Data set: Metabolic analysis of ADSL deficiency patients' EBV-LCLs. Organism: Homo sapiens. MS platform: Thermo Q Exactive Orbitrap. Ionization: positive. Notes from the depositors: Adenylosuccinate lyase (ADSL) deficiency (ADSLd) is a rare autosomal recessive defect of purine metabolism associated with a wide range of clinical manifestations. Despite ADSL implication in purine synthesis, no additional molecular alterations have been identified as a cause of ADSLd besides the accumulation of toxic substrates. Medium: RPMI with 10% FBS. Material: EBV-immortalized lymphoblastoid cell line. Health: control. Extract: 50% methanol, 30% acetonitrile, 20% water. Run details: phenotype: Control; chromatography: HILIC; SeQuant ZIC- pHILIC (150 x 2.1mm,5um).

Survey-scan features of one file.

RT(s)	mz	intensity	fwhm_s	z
225	178.086	1.3e5	24	-
225	454.165	1.3e5	15	-
225	270.148	1.1e5	22	-
225	158.092	9.9e4	15	-
226	494.157	1.7e5	32	-
226	404.218	1.3e5	11	-
226	483.408	8.5e4	21	-
227	499.187	8.5e5	23	1
227	521.169	2.2e5	25	-
227	343.173	1.1e5	21	-
227	326.146	9.3e4	15	-
227	168.102	8.7e4	9	-
227	195.113	8.6e4	10	-
228	302.114	1.1e6	28	1
228	114.091	1.0e6	43	-
228	283.070	8.5e5	29	1
228	277.062	6.1e5	25	-
228	227.139	2.1e5	38	-
228	212.104	1.7e5	76	-
228	409.211	1.3e5	13	-
228	188.128	1.2e5	14	-
228	248.160	1.2e5	10	-
228	298.114	1.1e5	9	-
228	164.067	1.0e5	71	-
228	212.081	9.6e4	24	-
228	253.129	9.1e4	14	-
228	296.150	8.7e4	31	-
230	139.098	5.0e5	14	-
230	240.104	2.8e5	26	-
230	98.984	2.8e5	15	-
230	201.123	1.9e5	32	-
230	324.096	1.3e5	24	-
230	242.284	9.8e4	37	-
230	140.071	9.8e4	74	-
231	302.124	1.5e5	10	-
231	239.069	1.2e5	28	-
231	258.991	8.7e4	14	-
232	212.087	1.6e5	21	-
232	259.092	1.4e5	15	-
232	239.122	9.0e4	20	-
232	261.160	8.6e4	11	-
234	105.074	3.3e5	216	-
234	434.094	1.9e5	26	-
234	543.150	1.4e5	25	-
234	242.105	1.4e5	24	-
234	302.147	1.3e5	21	-
234	780.633	1.2e5	71	-
235	221.092	1.3e5	27	-
236	137.040	1.8e5	14	-
236	160.025	1.7e5	16	-
236	242.083	1.6e5	29	-
236	212.128	1.6e5	38	-
236	137.063	1.3e5	9	-
237	175.002	8.3e5	16	-
237	295.066	7.2e5	11	1
237	397.126	2.5e5	15	-
237	256.175	1.4e5	10	-
237	307.151	1.0e5	8	-
239	216.066	7.8e5	60	-
239	138.043	4.4e5	14	-
239	84.044	2.2e5	42	-
239	88.112	1.3e5	33	-
239	111.044	1.3e5	9	-
239	297.159	1.2e5	29	-
239	147.076	1.2e5	8	-
239	239.126	1.2e5	20	-
240	187.108	6.1e5	35	-
240	178.072	3.4e5	13	-
240	401.248	1.3e5	49	-
240	406.203	1.3e5	29	-
240	154.072	9.5e4	9	-
241	215.125	3.6e5	6	-
241	273.167	3.2e5	14	-
241	217.118	3.1e5	44	-
241	98.984	2.9e5	26	-
241	184.061	2.6e5	30	-
241	194.102	1.2e5	11	-
241	117.091	1.1e5	8	-
241	105.110	9.7e4	19	-
241	181.010	9.4e4	10	-
241	211.144	9.2e4	20	-
241	370.115	8.9e4	11	-
241	224.186	8.7e4	25	-
241	197.117	8.6e4	44	-
242	88.076	1.1e6	24	-
242	131.118	1.6e5	26	-
242	149.100	1.1e5	23	-
242	187.071	9.1e4	19	-
244	249.108	8.8e4	27	-
245	262.165	2.9e5	18	-
245	174.149	2.1e5	13	-
245	298.083	2.0e5	16	-
245	268.140	1.9e5	20	-
245	306.181	1.6e5	45	-
245	212.065	1.1e5	33	-
245	172.110	9.8e4	25	-
245	162.112	9.0e4	15	-
246	228.098	1.0e6	18	1
246	76.076	3.6e5	18	-
246	74.060	9.8e4	10	-
